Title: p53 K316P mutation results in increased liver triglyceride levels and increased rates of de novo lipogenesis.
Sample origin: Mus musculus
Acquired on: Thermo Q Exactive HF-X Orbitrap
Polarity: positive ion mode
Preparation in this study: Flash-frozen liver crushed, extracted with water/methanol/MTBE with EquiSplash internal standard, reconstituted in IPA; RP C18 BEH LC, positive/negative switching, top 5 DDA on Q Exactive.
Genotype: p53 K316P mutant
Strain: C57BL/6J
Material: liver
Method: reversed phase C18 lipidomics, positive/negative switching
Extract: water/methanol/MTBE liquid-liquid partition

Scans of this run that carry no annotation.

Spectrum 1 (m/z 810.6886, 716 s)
60.9916	3
60.9948	4
71.0735	4
86.0970	36
87.1003	3
146.9816	29
184.0734	100
252.2692	7
264.2686	65
282.2819	6
323.0680	3
337.1229	2
587.5957	5
626.5862	14
627.5883	99
751.5798	59

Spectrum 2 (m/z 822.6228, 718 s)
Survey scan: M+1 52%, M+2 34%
60.9935	7
120.9665	6
160.8717	3
164.0078	6
184.0732	17
217.1526	3
268.9607	3
435.0099	3
436.8059	3
541.2472	3
822.6229	100

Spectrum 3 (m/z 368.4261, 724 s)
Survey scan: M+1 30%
60.0815	1
368.4258	100

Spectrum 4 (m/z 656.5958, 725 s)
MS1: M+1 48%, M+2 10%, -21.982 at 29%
217.0087	1
217.0328	2
233.0511	1
397.7740	1
656.5956	100

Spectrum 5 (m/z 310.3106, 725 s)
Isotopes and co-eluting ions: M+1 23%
310.3098	100

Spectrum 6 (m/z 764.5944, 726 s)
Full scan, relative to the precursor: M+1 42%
102.1282	3
146.9817	26
600.6056	4
618.6197	2
640.6005	100
764.5912	20

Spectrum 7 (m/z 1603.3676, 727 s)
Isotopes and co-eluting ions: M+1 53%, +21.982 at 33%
125.0000	5
184.0734	100
185.0770	5

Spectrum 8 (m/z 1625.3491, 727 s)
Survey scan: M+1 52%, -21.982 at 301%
146.9818	18
184.0737	3
198.0896	5
600.6055	2
601.6132	2
640.6003	100
641.6035	64
642.6071	2
764.5925	95
765.5956	68
766.6039	2
823.6664	59
824.6695	49

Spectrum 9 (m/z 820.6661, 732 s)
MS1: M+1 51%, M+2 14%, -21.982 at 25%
60.9970	1
155.8773	1
184.0739	2
185.0767	1
203.0531	1
640.6024	1
820.6636	100

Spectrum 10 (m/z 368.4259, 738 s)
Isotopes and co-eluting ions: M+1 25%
60.0814	1
368.4256	100

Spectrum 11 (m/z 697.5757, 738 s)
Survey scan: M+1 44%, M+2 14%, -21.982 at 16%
60.9974	5
95.0858	2
163.9142	3
316.1590	2
337.2766	4
382.7411	2
395.3528	3
577.5189	2
697.5745	100

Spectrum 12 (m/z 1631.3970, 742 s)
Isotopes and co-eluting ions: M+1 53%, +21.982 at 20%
125.0000	5
184.0733	100
185.0769	5

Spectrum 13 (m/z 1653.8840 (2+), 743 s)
614.6274	3
654.6158	100
655.6193	76
656.6230	9
778.6082	88
779.6113	76
780.6150	10
837.6821	92
838.6848	92
839.6875	12

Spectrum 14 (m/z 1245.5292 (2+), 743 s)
184.0732	3
198.0880	2
654.6159	100
655.6196	32
656.6229	3
778.6083	92
779.6111	30
780.6141	3
837.6821	80
838.6852	28
839.6882	4
1653.3835	2

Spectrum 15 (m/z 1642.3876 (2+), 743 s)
264.2687	7
392.3876	9
614.6237	26
615.6261	11
632.6345	17
633.6372	8
654.6156	60
655.6187	28
778.6073	62
779.6099	32
815.7029	14
816.7032	8
826.6855	17
827.1861	22
827.6855	11
837.6815	74
838.6855	39
839.6813	8
902.5889	6
918.2148	7
918.7213	11
919.2174	6
961.6599	23
962.6649	15
1234.0485	20
1234.5237	70
1235.0250	62
1235.5225	23
1326.0718	10
1326.5704	7
1638.3461	7
1639.3613	10
1642.3643	100
1652.3884	7
1653.3773	10
1654.3561	7

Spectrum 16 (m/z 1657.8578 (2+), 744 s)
319.9144	10
361.9853	17
378.9879	55
438.0613	100
439.0624	12
654.6160	28
655.6179	26
656.6202	18
657.6200	10
778.6084	25
779.6115	20
780.6202	19
781.6219	14
810.5435	12
815.7008	28
816.6985	15
837.6845	26
838.6830	22
839.6837	21
840.6884	19
841.7017	13
842.6740	11
916.5218	12
975.5978	16
992.6044	14
993.6091	34
1051.6788	45
1052.6802	39
1053.6882	12
1249.9962	11
1625.2344	13
1657.8372	35
1683.2977	19
1684.3149	65
1685.3156	40
1686.3052	11

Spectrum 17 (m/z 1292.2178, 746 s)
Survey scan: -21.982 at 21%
644.5952	63
670.6106	100

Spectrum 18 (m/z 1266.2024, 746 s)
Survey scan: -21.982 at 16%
644.5952	100

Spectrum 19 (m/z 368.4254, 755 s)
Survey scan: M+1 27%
60.0814	1
368.4254	100

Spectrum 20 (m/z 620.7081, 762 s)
57.0706	1
60.0452	1
60.9977	1
67.0549	1
71.0865	1
79.0548	1
81.0705	1
82.0659	1
83.0864	1
95.0858	1
121.1021	1
239.2571	1
250.2527	4
251.2570	4
252.2671	4
253.2731	4
254.2781	2
264.2365	1
264.2690	24
265.2724	35
266.2758	12
269.2680	1
282.2796	3
283.2834	6
284.2866	2
355.3763	1
602.6206	1
620.7085	100

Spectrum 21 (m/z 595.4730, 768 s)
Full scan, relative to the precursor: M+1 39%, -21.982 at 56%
55.0549	22
60.9650	7
67.0549	73
69.0704	30
79.0548	67
81.0704	83
83.0860	18
91.0546	36
93.0704	100
95.0860	83
97.0655	6
105.0701	29
107.0859	58
109.1014	35
117.0696	17
119.0858	29
121.1014	76
123.1170	14
131.0860	22
133.1012	29
135.1169	46
145.1014	14
147.1165	25
149.1328	19
159.1167	16
161.1329	13
163.1487	11
173.1327	15
175.1477	7
214.8344	8
214.8593	22
243.2105	6
261.2212	19
317.2472	7
337.2750	6
595.4697	79

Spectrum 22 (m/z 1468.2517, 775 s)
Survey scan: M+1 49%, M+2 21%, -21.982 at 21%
214.8373	9
214.8627	7
274.9695	8
599.4991	3
600.5031	2
672.6263	85
673.6299	57
817.6108	94
818.6144	100

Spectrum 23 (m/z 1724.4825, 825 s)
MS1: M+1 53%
119.0861	5
121.1019	14
123.1169	9
133.1019	8
135.1171	11
137.1329	7
149.1329	8
161.1330	4
163.1486	5
175.1490	3
216.6506	3
216.6720	6
219.2118	3
237.2215	5
245.2266	6
261.2215	4
263.2367	13
264.2404	3
285.0103	4
299.0621	7
311.2607	3
319.2617	4
337.2734	5
355.0709	6
359.0295	5
547.4764	8
548.4773	5
571.4738	8
572.4750	4
573.4888	98
574.4916	44
575.5069	9
576.5084	4
599.5041	100
600.5082	51
601.5198	4

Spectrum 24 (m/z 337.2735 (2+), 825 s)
55.0550	15
57.0343	13
57.0707	4
67.0550	31
69.0706	25
79.0550	7
81.0706	43
83.0862	19
85.0651	2
91.0549	5
93.0705	13
95.0861	39
97.0651	4
97.1018	11
99.0808	2
105.0706	4
107.0861	9
109.1017	23
111.1172	3
119.0860	6
121.1016	11
123.1171	12
133.1014	8
135.1171	8
137.0965	2
137.1329	5
147.1169	5
149.1320	4
151.1482	3
161.1329	6
163.1485	3
175.1486	4
189.1639	2
245.2274	4
263.2371	7
337.2742	100

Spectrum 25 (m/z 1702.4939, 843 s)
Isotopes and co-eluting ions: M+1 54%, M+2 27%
119.0857	2
121.1013	14
123.1170	12
133.1013	3
135.1172	12
137.1326	6
147.1172	4
149.1328	8
161.1327	5
163.1478	3
165.1642	2
175.1488	3
189.1645	2
237.2216	6
239.2358	5
245.2262	4
263.2368	13
264.2413	2
265.2531	5
311.2602	3
313.2716	2
319.2628	3
337.2729	4
547.4700	10
548.4754	5
549.4883	34
550.4911	13
573.4879	63
574.4907	28
575.5037	100
576.5061	46
599.5041	23
600.5070	10
601.5192	42
602.5229	20
713.3379	2

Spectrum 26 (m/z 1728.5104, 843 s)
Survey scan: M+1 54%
119.0860	3
121.1015	16
123.1171	11
133.1011	5
135.1170	13
137.1322	7
147.1169	5
149.1322	8
151.1474	3
161.1320	4
163.1480	4
175.1478	3
237.2194	3
239.2373	3
245.2265	6
263.2381	13
265.2526	6
302.1591	7
311.2574	3
313.2743	2
319.2640	3
337.2755	5
339.2877	4
547.4716	3
549.4870	11
550.4888	6
573.4884	50
574.4919	21
575.5038	100
576.5063	48
599.3968	3
599.5037	51
600.5065	25
601.5192	88
602.4174	4
602.5220	42

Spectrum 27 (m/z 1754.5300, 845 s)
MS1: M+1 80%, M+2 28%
121.1016	11
123.1170	13
133.1012	6
135.1167	10
137.1325	7
147.1172	5
149.1322	7
151.1483	4
161.1321	5
163.1480	6
175.1483	3
177.1636	3
189.1634	2
239.2371	3
245.2267	6
247.2421	3
263.2369	15
264.2422	2
265.2547	5
319.2633	4
337.2720	6
339.2879	4
573.4874	10
574.4905	5
575.5035	67
576.5074	27
599.5035	80
600.5069	36
601.5189	100
602.5227	41

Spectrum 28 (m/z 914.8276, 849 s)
95.0860	2
264.2687	100
364.3567	5
586.5906	12

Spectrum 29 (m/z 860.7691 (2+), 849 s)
60.9709	14
60.9740	16
67.0549	52
69.0706	48
71.0859	24
79.0547	18
81.0704	91
83.0861	60
85.1015	17
93.0703	24
95.0861	97
97.1016	36
99.3417	9
107.0860	14
109.1019	55
111.1171	17
120.7619	10
120.7733	10
121.1009	42
123.1170	21
135.1170	46
137.1328	18
149.1327	9
151.1486	11
214.8398	36
214.8644	58
237.2208	15
251.2369	14
265.2511	11
319.2288	9
561.4893	100
563.5014	84
573.4839	39
575.5026	74
589.5198	89
601.5212	48

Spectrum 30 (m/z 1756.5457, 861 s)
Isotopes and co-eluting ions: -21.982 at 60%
121.1014	26
123.1171	18
131.0857	10
133.1013	17
135.1170	21
137.1324	8
145.1011	7
147.1169	9
149.1327	10
161.1324	7
163.1480	8
171.1167	8
175.1482	7
203.1797	25
239.2372	8
247.2417	7
263.2379	8
265.2526	19
269.2261	15
287.2372	13
313.2742	19
337.2734	7
339.2893	24
549.4877	17
575.5035	96
576.5065	38
577.5192	100
578.5219	43
599.5049	29
600.5038	14
601.5191	61
602.5214	25
603.5348	64
604.5378	26
625.5205	23
626.5255	12
